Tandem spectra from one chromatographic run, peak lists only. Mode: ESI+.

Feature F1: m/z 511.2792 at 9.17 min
mz  intensity
109.095  49
142.899  40
142.940  999
144.936  38
159.111  36
160.950  56
199.089  41
203.011  40
256.238  76
256.263  134
257.260  48
283.262  150
287.175  58
509.396  48

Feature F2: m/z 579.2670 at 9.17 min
mz  intensity
142.939  278
143.923  25
147.120  29
163.154  24
164.921  999
166.918  35
182.935  26
226.878  26
237.146  23
271.130  25
295.129  31
295.190  157
325.223  33
466.453  25
535.384  24
576.448  50
576.480  44
577.226  26
577.349  82
577.437  701

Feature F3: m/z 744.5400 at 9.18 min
mz  intensity
164.927  101
184.071  999
200.953  119
205.075  64
205.096  75
215.171  67
223.098  111
233.082  191
251.092  762
269.101  473
308.142  71
311.123  94
336.922  68
575.352  71
576.424  62
632.400  90
684.501  89
684.540  73
687.503  118
741.547  85
742.523  151
744.536  948

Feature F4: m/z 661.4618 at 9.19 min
mz  intensity
179.071  74
189.055  42
197.084  40
207.065  147
208.069  29
225.075  701
226.078  66
243.086  38
377.194  104
434.238  29
437.215  68
489.317  174
490.326  36
546.377  88
549.335  227
550.346  56
601.442  220
602.447  75
603.445  29
658.500  188
659.501  108
661.461  999

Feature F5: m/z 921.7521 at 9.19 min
mz  intensity
146.976  51
164.919  26
226.952  54
232.908  77
300.893  35
317.205  233
318.212  66
319.221  30
321.234  27
368.890  24
599.516  18
605.535  18
637.483  46
638.458  23
639.407  18
639.496  99
640.496  47
641.494  44
782.549  23
784.588  38
919.682  24
921.751  999

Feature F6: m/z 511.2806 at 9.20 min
mz  intensity
142.940  999
183.961  43
233.142  45
256.258  229
283.264  365
301.111  44
372.169  43
470.380  48

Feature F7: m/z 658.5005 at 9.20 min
mz  intensity
133.061  55
161.065  55
179.070  132
189.057  74
197.084  63
207.065  177
225.017  42
225.075  999
226.082  70
243.085  117
377.193  100
434.245  79
437.211  71
489.298  130
490.314  42
544.358  58
546.374  345
547.382  93
549.340  271
601.435  225
656.481  112
658.501  963

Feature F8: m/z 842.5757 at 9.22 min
mz  intensity
158.964  54
184.075  70
200.956  82
226.163  51
226.952  103
232.908  217
272.166  52
290.863  82
300.155  63
318.176  123
346.160  242
347.174  60
364.178  177
655.619  63
670.442  93
671.438  60
775.563  52
780.578  71
782.563  163
783.575  124
784.575  77
842.579  999

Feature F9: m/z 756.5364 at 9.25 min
mz  intensity
184.074  509
216.915  43
226.951  72
228.134  30
256.134  81
274.138  47
292.159  47
320.151  420
321.149  76
339.160  36
472.269  67
584.288  33
584.384  118
585.401  54
644.407  131
645.404  32
696.525  149
697.490  41
697.518  57
753.560  40
754.560  51
756.540  999

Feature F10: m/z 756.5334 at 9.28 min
mz  intensity
158.964  74
164.919  44
184.074  999
216.922  65
226.953  67
228.140  85
246.157  47
256.130  61
274.146  95
302.145  92
320.079  45
320.150  205
321.160  81
472.219  47
472.274  112
584.377  87
644.407  85
696.494  154
697.497  45
697.538  62
754.599  60
756.537  836

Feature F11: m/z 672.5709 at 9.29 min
mz  intensity
111.077  19
158.963  26
200.953  89
216.929  39
226.925  23
226.954  31
335.128  24
336.932  23
387.203  26
446.245  73
447.230  37
558.308  20
558.361  49
559.353  50
629.393  31
630.393  27
669.471  21
669.508  30
670.354  24
670.430  77
670.502  268
672.571  999

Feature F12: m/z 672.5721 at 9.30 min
mz  intensity
107.965  22
158.970  26
200.954  107
226.950  53
266.961  23
328.187  22
334.089  27
334.132  29
446.246  128
447.256  47
558.318  33
558.366  166
559.385  121
560.395  24
601.454  24
629.307  28
629.367  40
630.382  25
669.478  27
670.383  59
670.499  562
672.573  999

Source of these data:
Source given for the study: animalia
Mass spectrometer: maXis
Preparation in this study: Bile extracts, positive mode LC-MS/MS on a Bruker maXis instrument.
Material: bile
Method: positive mode LC-MS/MS, maXis
Data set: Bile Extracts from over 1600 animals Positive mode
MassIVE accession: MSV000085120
